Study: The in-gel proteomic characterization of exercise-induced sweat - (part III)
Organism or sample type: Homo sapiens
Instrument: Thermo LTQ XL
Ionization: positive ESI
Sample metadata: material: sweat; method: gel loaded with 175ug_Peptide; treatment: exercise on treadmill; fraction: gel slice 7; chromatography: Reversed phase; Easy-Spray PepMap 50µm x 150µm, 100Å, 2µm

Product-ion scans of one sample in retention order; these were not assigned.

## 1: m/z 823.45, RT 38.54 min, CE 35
#1 805.57|100
#2 804.94|73
#3 795.33|49
#4 709.04|25
#5 787.45|25
#6 804.19|22
#7 786.78|22
#8 806.57|21
#9 701.15|17
#10 802.81|15
#11 730.08|14
#12 686.88|14
#13 779.32|14
#14 710.18|10

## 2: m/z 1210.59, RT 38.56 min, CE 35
#1 1192.66|100
#2 1191.64|81
#3 1166.44|38
#4 1165.51|34
#5 1193.65|22
#6 1174.72|14
#7 1182.77|13
#8 1181.63|12
#9 1148.70|9
#10 1175.66|8
#11 1149.72|7
#12 1167.07|7
#13 1079.32|6
#14 1173.83|6

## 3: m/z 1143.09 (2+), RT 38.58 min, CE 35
#1 1819.24|100
#2 1820.09|64
#3 1125.35|43
#4 1124.56|42
#5 1437.83|30
#6 1666.84|30
#7 1029.07|29
#8 938.69|28
#9 1075.45|28
#10 1820.87|27
#11 881.85|27
#12 1060.28|25
#13 846.66|25
#14 1346.48|24

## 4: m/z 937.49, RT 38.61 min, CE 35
#1 918.92|100
#2 919.70|51
#3 920.50|37
#4 900.84|27
#5 814.80|24
#6 909.54|19
#7 823.06|17
#8 901.73|17
#9 711.02|16
#10 917.11|15
#11 801.57|13
#12 892.92|13
#13 473.32|13
#14 890.93|12

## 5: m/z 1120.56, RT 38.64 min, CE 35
#1 1102.70|100
#2 1007.63|76
#3 1102.06|67
#4 1103.70|66
#5 1092.56|49
#6 1099.65|22
#7 1074.17|20
#8 1021.37|19
#9 998.25|18
#10 878.06|18
#11 916.95|17
#12 983.78|17
#13 1026.04|17
#14 997.35|17

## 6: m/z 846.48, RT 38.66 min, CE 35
#1 827.80|100
#2 810.08|53
#3 828.59|45
#4 724.06|40
#5 826.01|38
#6 829.45|38
#7 587.19|38
#8 617.53|33
#9 731.96|23
#10 799.81|22
#11 753.05|21
#12 732.92|18
#13 710.01|16
#14 683.26|15

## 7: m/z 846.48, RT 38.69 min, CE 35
#1 827.89|100
#2 828.88|64
#3 731.79|31
#4 810.08|31
#5 617.41|28
#6 827.04|26
#7 587.30|22
#8 709.77|20
#9 825.93|19
#10 723.93|18
#11 752.78|17
#12 751.91|15
#13 829.63|15
#14 569.41|15

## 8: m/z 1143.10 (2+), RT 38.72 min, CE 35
#1 1125.43|100
#2 1820.28|91
#3 1819.10|71
#4 1124.49|59
#5 1437.78|38
#6 890.86|35
#7 1438.76|35
#8 1028.04|33
#9 1803.03|33
#10 846.37|31
#11 834.13|31
#12 617.39|30
#13 882.23|29
#14 995.49|24

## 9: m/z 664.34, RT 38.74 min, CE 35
#1 646.08|100
#2 647.22|42
#3 619.88|21
#4 627.96|18
#5 644.08|17
#6 645.36|16
#7 571.03|15
#8 569.91|14
#9 628.78|12
#10 636.18|11
#11 620.96|11
#12 617.75|10
#13 551.24|10
#14 550.08|9

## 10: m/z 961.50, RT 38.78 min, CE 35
#1 702.37|100
#2 846.67|86
#3 685.05|73
#4 942.81|67
#5 667.32|55
#6 943.75|48
#7 617.52|46
#8 944.58|40
#9 572.30|40
#10 657.18|33
#11 798.41|32
#12 684.24|29
#13 589.14|28
#14 504.37|26

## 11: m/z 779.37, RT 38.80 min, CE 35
#1 761.15|100
#2 762.41|50
#3 742.92|26
#4 664.98|25
#5 666.42|19
#6 760.20|18
#7 656.89|17
#8 643.08|17
#9 732.89|17
#10 758.89|17
#11 664.33|16
#12 751.41|15
#13 734.66|13
#14 684.93|13

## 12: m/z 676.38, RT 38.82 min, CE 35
#1 658.15|100
#2 640.02|23
#3 648.42|18
#4 659.23|17
#5 465.36|16
#6 561.99|16
#7 632.06|15
#8 657.24|13
#9 655.93|13
#10 583.06|11
#11 582.05|9
#12 563.03|8
#13 555.06|8
#14 554.13|8

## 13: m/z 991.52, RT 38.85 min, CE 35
#1 973.27|100
#2 974.70|49
#3 878.67|41
#4 973.99|32
#5 876.77|30
#6 963.50|29
#7 972.40|25
#8 946.70|19
#9 955.19|17
#10 868.77|15
#11 854.84|14
#12 861.66|13
#13 927.83|12
#14 897.24|12

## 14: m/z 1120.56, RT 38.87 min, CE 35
#1 1103.62|100
#2 1101.83|97
#3 1102.65|96
#4 1007.76|53
#5 878.44|34
#6 1092.77|33
#7 1099.92|24
#8 1044.66|23
#9 1084.26|22
#10 1075.60|21
#11 1097.86|20
#12 1085.53|19
#13 1065.95|18
#14 1021.50|18

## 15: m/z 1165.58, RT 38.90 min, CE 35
#1 1147.34|100
#2 1028.68|32
#3 1148.74|23
#4 1142.73|18
#5 1129.08|16
#6 1042.88|14
#7 1121.87|12
#8 1143.54|12
#9 1134.60|12
#10 1100.48|11
#11 902.20|11
#12 1085.54|10
#13 1092.30|9
#14 1139.73|9

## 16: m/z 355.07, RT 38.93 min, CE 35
#1 266.96|100
#2 337.09|64
#3 336.42|26
#4 291.03|20
#5 285.09|14
#6 311.09|10
#7 327.09|10
#8 354.93|9
#9 310.34|6
#10 326.16|6
#11 232.95|6
#12 292.16|6
#13 268.97|5
#14 250.91|5

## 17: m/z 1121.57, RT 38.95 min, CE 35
#1 1103.15|100
#2 1103.78|74
#3 1102.39|71
#4 1007.49|66
#5 1104.67|65
#6 1084.76|40
#7 1092.53|37
#8 1093.59|35
#9 1099.16|35
#10 1085.65|33
#11 1074.59|33
#12 1008.45|26
#13 1075.66|23
#14 990.37|23

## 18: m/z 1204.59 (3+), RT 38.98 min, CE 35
#1 1186.56|100
#2 1185.58|88
#3 1173.99|39
#4 1181.75|37
#5 1159.87|37
#6 1143.46|35
#7 1146.41|34
#8 1169.00|33
#9 1187.37|32
#10 1561.60|31
#11 1183.71|26
#12 1167.11|26
#13 1462.51|25
#14 1404.44|23

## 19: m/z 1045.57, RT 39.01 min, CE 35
#1 1027.52|100
#2 1028.72|30
#3 1001.48|24
#4 1015.56|13
#5 1026.15|11
#6 758.53|9
#7 1009.45|9
#8 1010.52|8
#9 931.23|8
#10 1013.37|7
#11 923.05|7
#12 741.49|7
#13 1000.40|6
#14 931.92|6

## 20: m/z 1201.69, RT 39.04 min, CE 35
#1 1183.84|100
#2 1184.80|71
#3 1141.73|66
#4 1183.11|58
#5 1045.66|45
#6 1157.71|41
#7 1171.67|37
#8 940.78|29
#9 1027.64|28
#10 1166.63|22
#11 1123.77|19
#12 845.49|19
#13 713.43|16
#14 932.58|15

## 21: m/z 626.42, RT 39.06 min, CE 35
#1 608.50|100
#2 582.51|26
#3 607.42|18
#4 590.02|11
#5 525.40|8
#6 531.79|6
#7 512.02|6
#8 532.97|6
#9 513.27|5
#10 581.32|5
#11 606.04|5
#12 598.14|5
#13 504.01|4
#14 591.15|3

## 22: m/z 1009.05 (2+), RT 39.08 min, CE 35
#1 951.33|100
#2 836.51|59
#3 932.57|58
#4 1045.57|53
#5 990.68|49
#6 971.57|42
#7 1201.78|41
#8 837.12|37
#9 991.54|32
#10 972.49|30
#11 952.15|27
#12 1202.76|25
#13 845.41|25
#14 758.46|25

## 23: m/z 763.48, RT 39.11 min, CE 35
#1 745.38|100
#2 719.42|22
#3 735.72|21
#4 744.44|18
#5 650.43|16
#6 726.61|14
#7 743.06|13
#8 648.68|11
#9 668.99|11
#10 641.17|9
#11 718.08|8
#12 701.37|8
#13 727.38|8
#14 670.13|6

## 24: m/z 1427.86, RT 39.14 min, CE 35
#1 1409.96|100
#2 1410.95|40
#3 1409.24|35
#4 1367.97|28
#5 1383.82|27
#6 1266.74|27
#7 670.48|20
#8 1393.86|18
#9 1392.63|18
#10 1312.74|17
#11 1398.00|17
#12 1367.28|15
#13 1327.72|14
#14 1193.53|14

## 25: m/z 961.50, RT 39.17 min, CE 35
#1 702.33|100
#2 846.45|100
#3 685.32|89
#4 667.20|60
#5 942.90|57
#6 798.26|47
#7 617.39|44
#8 944.53|43
#9 589.34|38
#10 684.31|37
#11 504.21|33
#12 572.14|31
#13 571.28|30
#14 815.36|30

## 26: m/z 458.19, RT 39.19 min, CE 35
#1 440.07|100
#2 345.05|85
#3 430.13|70
#4 441.08|61
#5 414.96|44
#6 439.22|25
#7 413.98|20
#8 423.13|19
#9 413.14|17
#10 230.09|15
#11 343.16|13
#12 429.48|13
#13 457.96|10
#14 416.95|9

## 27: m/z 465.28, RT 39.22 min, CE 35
#1 447.14|100
#2 437.27|36
#3 419.22|14
#4 447.96|11
#5 421.14|11
#6 380.28|10
#7 352.30|9
#8 446.49|9
#9 445.03|8
#10 362.24|8
#11 429.09|6
#12 370.97|6
#13 465.11|6
#14 420.51|5

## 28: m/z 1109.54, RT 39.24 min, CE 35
#1 1091.65|100
#2 1092.63|58
#3 1090.74|57
#4 645.43|42
#5 644.31|32
#6 938.51|30
#7 823.58|25
#8 465.33|20
#9 995.03|19
#10 1081.63|17
#11 1065.58|15
#12 882.23|15
#13 627.35|15
#14 883.29|14

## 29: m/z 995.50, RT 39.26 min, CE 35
#1 977.52|100
#2 976.50|37
#3 967.55|24
#4 978.53|22
#5 959.55|18
#6 966.58|14
#7 951.60|10
#8 958.86|9
#9 880.65|9
#10 950.72|9
#11 530.28|8
#12 948.79|8
#13 949.72|8
#14 881.71|7

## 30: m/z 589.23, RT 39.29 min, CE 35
#1 571.00|100
#2 572.09|22
#3 553.00|17
#4 569.07|14
#5 475.14|13
#6 545.17|11
#7 467.05|10
#8 544.38|10
#9 554.08|9
#10 560.95|9
#11 495.00|8
#12 588.97|8
#13 543.21|7
#14 495.99|6

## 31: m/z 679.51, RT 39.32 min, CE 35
#1 661.56|100
#2 548.43|50
#3 435.39|35
#4 322.26|31
#5 566.58|24
#6 209.25|6
#7 341.30|6
#8 453.44|5
#9 340.31|4
#10 228.21|3
#11 454.37|3
#12 471.40|3
#13 565.81|2
#14 567.55|2

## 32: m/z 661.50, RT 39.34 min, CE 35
#1 548.49|100
#2 435.43|66
#3 322.31|53
#4 643.42|45
#5 547.62|40
#6 434.57|30
#7 452.39|20
#8 209.16|19
#9 321.47|17
#10 339.28|14
#11 341.26|13
#12 530.60|11
#13 565.48|9
#14 436.35|7

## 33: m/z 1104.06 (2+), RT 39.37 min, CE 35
#1 1086.93|100
#2 1090.33|40
#3 1047.51|39
#4 1039.31|37
#5 1054.82|29
#6 1048.11|27
#7 1081.48|27
#8 1087.78|21
#9 1040.23|15
#10 989.89|15
#11 1046.37|14
#12 1078.47|14
#13 1031.27|14
#14 1082.24|13

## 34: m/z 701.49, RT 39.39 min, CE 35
#1 683.55|100
#2 588.54|41
#3 684.61|38
#4 475.33|37
#5 701.58|30
#6 362.21|19
#7 457.34|17
#8 570.48|16
#9 589.54|12
#10 476.39|9
#11 587.76|6
#12 493.39|6
#13 380.24|6
#14 571.42|6

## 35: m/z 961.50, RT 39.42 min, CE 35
#1 685.25|100
#2 943.36|81
#3 944.48|69
#4 846.44|69
#5 942.56|63
#6 617.45|56
#7 702.60|43
#8 798.37|38
#9 948.54|38
#10 667.31|37
#11 572.11|33
#12 553.82|32
#13 684.18|30
#14 657.29|30

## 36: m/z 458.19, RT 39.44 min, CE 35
#1 440.10|100
#2 345.16|56
#3 414.93|55
#4 441.10|46
#5 430.21|42
#6 439.25|39
#7 448.46|22
#8 421.98|21
#9 413.98|20
#10 344.32|19
#11 413.19|17
#12 423.08|14
#13 355.13|12
#14 229.04|12

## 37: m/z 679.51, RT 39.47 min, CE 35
#1 661.54|100
#2 548.46|55
#3 435.47|36
#4 322.25|36
#5 566.45|28
#6 209.13|8
#7 341.24|6
#8 453.42|6
#9 340.29|4
#10 228.23|4
#11 434.86|4
#12 454.40|3
#13 471.37|3
#14 567.45|2

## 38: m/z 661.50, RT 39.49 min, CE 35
#1 548.53|100
#2 435.45|67
#3 322.30|62
#4 547.70|43
#5 434.56|33
#6 643.51|24
#7 209.05|21
#8 452.36|20
#9 530.46|15
#10 339.27|14
#11 341.32|14
#12 321.43|13
#13 565.50|10
#14 228.17|8

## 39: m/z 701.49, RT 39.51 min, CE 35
#1 683.54|100
#2 588.43|50
#3 684.60|39
#4 475.40|34
#5 701.59|30
#6 362.23|19
#7 457.41|17
#8 570.43|17
#9 589.48|12
#10 476.41|8
#11 474.75|6
#12 344.23|5
#13 571.53|5
#14 493.46|5

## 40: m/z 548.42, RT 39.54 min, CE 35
#1 435.45|100
#2 322.24|63
#3 434.42|34
#4 209.04|34
#5 530.66|32
#6 321.38|20
#7 339.28|18
#8 529.76|18
#9 452.36|10
#10 226.18|9
#11 417.30|8
#12 341.30|7
#13 436.36|6
#14 228.23|5

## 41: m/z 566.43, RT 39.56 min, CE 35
#1 452.42|100
#2 548.62|62
#3 435.37|61
#4 322.27|57
#5 453.47|55
#6 547.70|36
#7 339.27|25
#8 209.18|25
#9 341.29|14
#10 340.31|13
#11 434.59|13
#12 228.27|10
#13 226.22|8
#14 227.34|6

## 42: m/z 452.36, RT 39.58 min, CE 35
#1 339.32|100
#2 435.34|38
#3 322.26|28
#4 434.35|26
#5 226.17|25
#6 209.28|14
#7 433.29|7
#8 208.59|5
#9 321.16|5
#10 340.35|5
#11 227.17|4
#12 228.22|3
#13 409.04|3
#14 407.92|2

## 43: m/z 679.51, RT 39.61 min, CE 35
#1 661.49|100
#2 548.47|52
#3 435.33|40
#4 322.31|30
#5 566.47|27
#6 209.10|7
#7 453.49|5
#8 341.31|5
#9 228.24|4
#10 321.64|4
#11 340.49|4
#12 454.43|3
#13 471.41|3

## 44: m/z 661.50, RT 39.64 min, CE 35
#1 548.51|100
#2 435.42|61
#3 322.31|54
#4 643.44|33
#5 547.64|29
#6 434.47|27
#7 209.03|19
#8 452.46|16
#9 339.28|13
#10 321.34|12
#11 530.49|11
#12 341.32|10
#13 565.58|9
#14 228.14|6

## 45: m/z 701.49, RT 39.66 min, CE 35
#1 683.55|100
#2 588.46|45
#3 684.53|35
#4 701.59|32
#5 475.43|29
#6 362.27|18
#7 457.37|17
#8 570.46|16
#9 589.48|12
#10 682.91|11
#11 476.39|9
#12 474.78|7
#13 587.22|6
#14 380.19|6

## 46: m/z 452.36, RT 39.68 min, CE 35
#1 339.29|100
#2 435.37|37
#3 434.32|33
#4 322.39|26
#5 226.15|22
#6 209.29|14
#7 321.41|9
#8 340.27|7
#9 208.59|6
#10 433.56|5
#11 432.96|5
#12 227.09|4
#13 408.23|4
#14 409.10|4

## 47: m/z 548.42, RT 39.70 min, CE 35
#1 435.35|100
#2 322.29|53
#3 530.25|49
#4 209.18|29
#5 434.30|27
#6 321.37|21
#7 531.15|20
#8 529.50|15
#9 339.23|12
#10 341.23|9
#11 504.11|8
#12 452.45|8
#13 417.29|8
#14 511.93|7

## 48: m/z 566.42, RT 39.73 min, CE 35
#1 548.36|100
#2 452.41|95
#3 322.29|54
#4 453.39|52
#5 435.47|44
#6 209.08|26
#7 547.37|25
#8 339.28|20
#9 434.84|20
#10 549.29|18
#11 340.23|16
#12 341.21|12
#13 228.13|12
#14 226.27|9

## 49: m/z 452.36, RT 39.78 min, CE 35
#1 339.25|100
#2 435.30|50
#3 434.22|40
#4 322.36|28
#5 226.11|24
#6 209.21|16
#7 433.14|11
#8 321.44|7
#9 340.24|7
#10 409.09|6
#11 228.25|4
#12 410.92|4
#13 407.92|4
#14 227.23|3

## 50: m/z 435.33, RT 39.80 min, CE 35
#1 322.25|100
#2 417.25|78
#3 209.14|41
#4 321.26|25
#5 339.34|13
#6 226.14|12
#7 208.35|10
#8 416.39|8
#9 390.97|7
#10 341.02|7
#11 398.99|7
#12 415.02|6
#13 323.23|5
#14 389.15|4

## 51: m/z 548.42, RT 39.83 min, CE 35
#1 435.33|100
#2 530.05|78
#3 322.36|58
#4 530.99|43
#5 209.07|33
#6 434.30|30
#7 321.44|22
#8 339.32|16
#9 417.12|13
#10 504.12|12
#11 527.93|11
#12 529.17|10
#13 452.63|10
#14 454.94|9

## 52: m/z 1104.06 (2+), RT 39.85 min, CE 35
#1 1086.87|100
#2 1047.47|32
#3 1085.79|29
#4 989.82|29
#5 1038.94|29
#6 1090.22|28
#7 1055.27|27
#8 1087.71|24
#9 1081.38|22
#10 1082.17|20
#11 1039.82|18
#12 983.44|16
#13 1064.70|16
#14 1177.53|14

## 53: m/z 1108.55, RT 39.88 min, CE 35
#1 1090.50|100
#2 1091.49|89
#3 644.37|59
#4 1089.80|39
#5 882.58|32
#6 937.46|30
#7 763.40|26
#8 627.44|25
#9 1063.56|24
#10 1073.46|24
#11 1080.69|24
#12 1064.42|23
#13 1077.06|22
#14 993.13|22

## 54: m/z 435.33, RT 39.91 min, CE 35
#1 322.27|100
#2 417.13|90
#3 209.17|37
#4 321.42|27
#5 391.03|16
#6 226.20|15
#7 416.38|14
#8 341.02|13
#9 339.46|13
#10 418.11|12
#11 208.26|9
#12 415.06|9
#13 399.05|8
#14 407.23|7

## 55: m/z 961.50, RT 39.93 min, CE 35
#1 846.47|100
#2 942.77|83
#3 943.68|79
#4 702.27|70
#5 685.33|65
#6 825.00|45
#7 667.18|44
#8 617.48|41
#9 657.18|38
#10 838.68|36
#11 944.60|34
#12 928.78|32
#13 867.36|30
#14 639.32|29

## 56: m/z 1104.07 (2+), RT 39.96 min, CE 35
#1 1086.88|100
#2 1086.06|85
#3 1087.83|75
#4 1039.27|61
#5 1047.62|60
#6 1054.96|59
#7 1090.11|39
#8 998.38|32
#9 1048.52|30
#10 1082.01|23
#11 1040.26|22
#12 982.06|20
#13 1009.90|20
#14 1030.82|20

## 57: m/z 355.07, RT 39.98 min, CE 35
#1 267.01|100
#2 336.91|76
#3 290.99|16
#4 311.06|14
#5 285.00|13
#6 327.12|9
#7 354.86|7
#8 337.99|7
#9 310.28|6
#10 319.15|4
#11 339.14|4
#12 283.02|3
#13 233.07|3
#14 309.25|3

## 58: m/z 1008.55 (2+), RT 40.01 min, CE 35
#1 951.28|100
#2 836.69|98
#3 989.71|88
#4 976.18|77
#5 990.34|76
#6 932.59|65
#7 991.13|55
#8 971.56|55
#9 1045.55|54
#10 987.94|51
#11 1201.59|50
#12 893.84|47
#13 972.69|40
#14 942.02|33

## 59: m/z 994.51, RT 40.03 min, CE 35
#1 976.26|100
#2 977.59|54
#3 966.46|25
#4 976.93|22
#5 958.32|18
#6 881.45|17
#7 880.02|17
#8 950.64|16
#9 959.32|11
#10 974.88|11
#11 530.31|10
#12 893.17|9
#13 949.54|8
#14 871.89|8

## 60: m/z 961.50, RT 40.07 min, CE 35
#1 942.75|100
#2 943.48|78
#3 702.33|75
#4 617.38|59
#5 846.76|52
#6 914.72|50
#7 944.36|50
#8 589.36|48
#9 667.17|48
#10 685.41|47
#11 798.25|42
#12 657.41|39
#13 684.75|38
#14 846.15|34

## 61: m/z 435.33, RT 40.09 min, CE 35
#1 417.06|100
#2 322.26|82
#3 209.18|29
#4 321.42|25
#5 418.06|20
#6 416.31|16
#7 339.26|15
#8 340.96|13
#9 391.07|13
#10 393.68|11
#11 226.29|9
#12 414.93|9
#13 399.19|7
#14 407.10|7

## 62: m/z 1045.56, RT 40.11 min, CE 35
#1 1027.54|100
#2 1015.70|33
#3 1026.83|31
#4 1028.51|26
#5 1001.75|20
#6 908.66|15
#7 1024.53|15
#8 1009.46|15
#9 930.50|14
#10 1017.81|14
#11 922.87|13
#12 931.22|12
#13 971.73|11
#14 983.44|10

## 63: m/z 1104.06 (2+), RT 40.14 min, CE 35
#1 1086.57|100
#2 1085.50|89
#3 989.38|62
#4 1047.69|60
#5 1090.10|54
#6 1038.85|46
#7 1081.54|45
#8 1054.27|42
#9 946.11|32
#10 967.43|30
#11 1041.70|26
#12 1077.68|25
#13 992.45|22
#14 974.67|21

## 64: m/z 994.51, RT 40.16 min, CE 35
#1 976.60|100
#2 977.50|61
#3 975.95|39
#4 966.49|27
#5 881.07|25
#6 949.86|17
#7 974.82|14
#8 959.58|11
#9 948.70|11
#10 957.88|10
#11 958.64|10
#12 871.78|10
#13 857.99|10
#14 950.79|9

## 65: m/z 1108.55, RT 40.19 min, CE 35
#1 1091.48|100
#2 644.34|56
#3 1090.58|45
#4 1092.71|36
#5 645.40|21
#6 938.37|17
#7 882.39|16
#8 1064.69|15
#9 937.49|15
#10 627.25|13
#11 465.26|11
#12 795.63|11
#13 1073.72|10
#14 986.92|9

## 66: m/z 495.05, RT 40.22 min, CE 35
#1 477.04|100
#2 467.15|99
#3 448.97|77
#4 476.18|46
#5 379.06|26
#6 450.96|24
#7 407.04|19
#8 458.94|18
#9 450.03|15
#10 466.37|14
#11 401.20|14
#12 475.11|11
#13 494.95|8
#14 400.50|8

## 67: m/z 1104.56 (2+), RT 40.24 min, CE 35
#1 1086.87|100
#2 1085.90|39
#3 1048.22|35
#4 1054.88|31
#5 1090.43|31
#6 1082.00|29
#7 1087.64|28
#8 1067.88|27
#9 1047.45|23
#10 1038.42|23
#11 1039.64|22
#12 981.72|19
#13 932.35|17
#14 940.68|17

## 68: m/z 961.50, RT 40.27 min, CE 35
#1 846.63|100
#2 942.79|90
#3 944.65|53
#4 914.86|49
#5 702.47|47
#6 685.27|41
#7 928.70|38
#8 943.69|37
#9 684.51|36
#10 617.37|34
#11 824.81|23
#12 798.27|23
#13 571.21|22
#14 657.16|22

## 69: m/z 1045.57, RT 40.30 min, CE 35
#1 1027.50|100
#2 1028.59|51
#3 1015.66|32
#4 1009.76|31
#5 1026.59|27
#6 1001.69|19
#7 997.47|18
#8 932.10|15
#9 758.35|14
#10 1017.51|13
#11 1025.25|13
#12 930.91|13
#13 1011.93|12
#14 1001.00|11

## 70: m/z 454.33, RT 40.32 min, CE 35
#1 436.06|100
#2 341.22|39
#3 340.18|32
#4 322.17|22
#5 437.12|19
#6 228.18|18
#7 410.18|16
#8 426.31|12
#9 418.00|11
#10 209.13|9
#11 413.07|8
#12 323.24|7
#13 227.14|7
#14 434.00|7

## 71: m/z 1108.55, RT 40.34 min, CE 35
#1 1090.59|100
#2 1091.68|88
#3 644.33|67
#4 993.82|31
#5 465.22|28
#6 882.38|25
#7 1089.15|25
#8 937.47|23
#9 1071.75|21
#10 1087.62|21
#11 1046.45|18
#12 1080.62|18
#13 627.45|14
#14 610.58|14

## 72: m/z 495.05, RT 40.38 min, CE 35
#1 467.03|100
#2 477.05|94
#3 449.11|73
#4 476.15|35
#5 378.98|25
#6 459.04|24
#7 451.04|21
#8 407.09|21
#9 450.12|17
#10 400.99|16
#11 475.05|12
#12 494.90|12
#13 381.04|8
#14 434.85|8

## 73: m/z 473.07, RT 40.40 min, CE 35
#1 445.11|100
#2 455.07|59
#3 367.09|46
#4 454.39|25
#5 428.83|20
#6 339.08|18
#7 456.12|14
#8 453.15|8
#9 411.09|8
#10 472.72|7
#11 379.19|7
#12 359.24|7
#13 437.19|7
#14 427.19|7

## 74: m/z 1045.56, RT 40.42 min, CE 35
#1 1027.62|100
#2 1001.56|32
#3 1028.58|32
#4 1026.79|27
#5 1015.66|24
#6 930.70|15
#7 997.68|11
#8 1009.13|11
#9 908.95|11
#10 952.20|9
#11 998.68|9
#12 1009.98|8
#13 845.44|7
#14 758.70|7

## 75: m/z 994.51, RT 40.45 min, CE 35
#1 976.54|100
#2 977.43|86
#3 966.52|52
#4 975.85|43
#5 958.74|29
#6 948.21|28
#7 950.70|24
#8 932.37|23
#9 879.55|20
#10 957.85|18
#11 881.47|17
#12 880.28|15
#13 758.56|15
#14 949.16|15

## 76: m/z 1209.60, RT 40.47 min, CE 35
#1 1191.75|100
#2 1165.70|38
#3 1192.62|35
#4 1191.06|22
#5 1181.60|15
#6 1164.84|13
#7 1173.38|13
#8 1174.34|9
#9 1108.50|9
#10 745.36|8
#11 1148.48|7
#12 1147.64|7
#13 701.34|7
#14 1175.18|6

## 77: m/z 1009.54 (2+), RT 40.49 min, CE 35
#1 977.77|100
#2 951.89|51
#3 836.66|50
#4 990.85|46
#5 837.46|38
#6 991.62|37
#7 932.51|35
#8 972.80|34
#9 951.08|30
#10 1201.84|26
#11 942.39|23
#12 976.56|20
#13 933.54|20
#14 1045.78|20

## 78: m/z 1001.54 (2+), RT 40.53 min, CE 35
#1 932.51|100
#2 1187.66|92
#3 944.70|90
#4 829.64|83
#5 1045.57|80
#6 944.04|60
#7 830.26|54
#8 758.49|45
#9 1188.74|45
#10 845.53|44
#11 1046.63|39
#12 933.54|36
#13 1300.79|34
#14 984.45|32

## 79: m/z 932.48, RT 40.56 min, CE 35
#1 914.67|100
#2 902.51|63
#3 915.53|57
#4 914.06|40
#5 888.59|39
#6 741.39|25
#7 758.50|22
#8 884.52|21
#9 896.45|18
#10 897.46|17
#11 870.41|9
#12 809.84|9
#13 539.25|9
#14 723.55|8

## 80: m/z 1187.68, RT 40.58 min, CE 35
#1 1169.69|100
#2 1170.70|58
#3 1127.64|38
#4 1143.77|31
#5 1157.84|31
#6 1031.63|24
#7 1152.82|17
#8 758.43|15
#9 812.67|13
#10 1013.65|12
#11 1151.73|11
#12 1109.72|11
#13 1030.78|10
#14 926.57|9

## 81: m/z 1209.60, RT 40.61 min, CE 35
#1 1191.63|100
#2 1165.73|62
#3 1192.60|44
#4 1181.54|17
#5 1174.61|17
#6 1190.98|13
#7 1108.68|10
#8 1148.62|9
#9 1173.64|9
#10 1164.81|8
#11 1147.59|6
#12 1078.68|5
#13 983.61|4
#14 745.48|4

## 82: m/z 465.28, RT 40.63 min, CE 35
#1 447.12|100
#2 437.28|69
#3 380.14|22
#4 352.16|22
#5 419.18|16
#6 421.22|14
#7 362.19|11
#8 239.07|7
#9 211.15|6
#10 319.19|5
#11 448.12|5
#12 420.30|4
#13 251.10|4
#14 429.15|4

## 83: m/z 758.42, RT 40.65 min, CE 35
#1 740.37|100
#2 741.42|90
#3 714.40|37
#4 698.42|24
#5 723.43|12
#6 722.52|12
#7 480.24|11
#8 644.05|10
#9 497.31|10
#10 680.24|10
#11 566.39|9
#12 549.34|9
#13 584.38|9
#14 696.48|9

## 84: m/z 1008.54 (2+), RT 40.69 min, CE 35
#1 836.84|100
#2 951.76|71
#3 1045.65|61
#4 932.55|60
#5 951.05|56
#6 1201.78|55
#7 971.57|43
#8 758.41|28
#9 845.51|28
#10 1202.78|24
#11 1084.64|24
#12 933.58|23
#13 990.91|20
#14 1314.78|18

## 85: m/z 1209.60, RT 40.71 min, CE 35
#1 1191.60|100
#2 1165.76|40
#3 1192.58|38
#4 1181.58|16
#5 1165.03|15
#6 1174.57|14
#7 1173.57|10
#8 1108.59|9
#9 1148.70|7
#10 1147.64|6
#11 1190.92|6
#12 1096.58|4
#13 745.40|4
#14 823.31|4

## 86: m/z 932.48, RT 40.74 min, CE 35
#1 914.53|100
#2 902.53|41
#3 915.54|38
#4 888.48|28
#5 741.53|14
#6 913.54|12
#7 758.45|12
#8 884.54|12
#9 896.51|10
#10 698.44|8
#11 870.43|7
#12 885.56|6
#13 898.31|5
#14 897.46|5

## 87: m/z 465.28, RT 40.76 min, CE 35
#1 447.29|100
#2 437.19|67
#3 380.16|21
#4 446.66|19
#5 352.23|18
#6 419.28|14
#7 362.16|12
#8 421.22|12
#9 239.18|6
#10 319.20|6
#11 211.07|4
#12 444.95|4
#13 420.42|4
#14 371.16|4

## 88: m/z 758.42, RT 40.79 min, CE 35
#1 740.63|100
#2 741.56|95
#3 739.95|85
#4 714.56|39
#5 698.54|32
#6 722.43|24
#7 723.42|22
#8 480.23|20
#9 713.94|18
#10 566.23|17
#11 643.97|15
#12 549.32|13
#13 497.38|12
#14 724.44|12

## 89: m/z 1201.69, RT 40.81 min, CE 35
#1 1183.80|100
#2 1184.75|48
#3 1141.71|46
#4 1157.90|29
#5 1171.80|27
#6 1166.72|23
#7 826.49|23
#8 1045.67|18
#9 758.39|17
#10 1027.72|16
#11 940.71|16
#12 1183.13|16
#13 1165.75|14
#14 1044.85|12

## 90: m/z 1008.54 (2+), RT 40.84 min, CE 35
#1 951.32|100
#2 836.77|87
#3 932.56|58
#4 1045.63|56
#5 1201.73|47
#6 971.48|45
#7 758.53|24
#8 1084.61|22
#9 845.48|21
#10 1314.84|21
#11 990.83|18
#12 1202.83|16
#13 933.58|14
#14 780.01|13

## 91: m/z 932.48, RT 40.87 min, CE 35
#1 914.54|100
#2 902.66|36
#3 888.60|36
#4 915.57|35
#5 913.74|27
#6 897.01|13
#7 758.60|12
#8 741.48|12
#9 884.53|11
#10 895.83|10
#11 870.54|8
#12 827.56|8
#13 521.27|7
#14 885.58|6
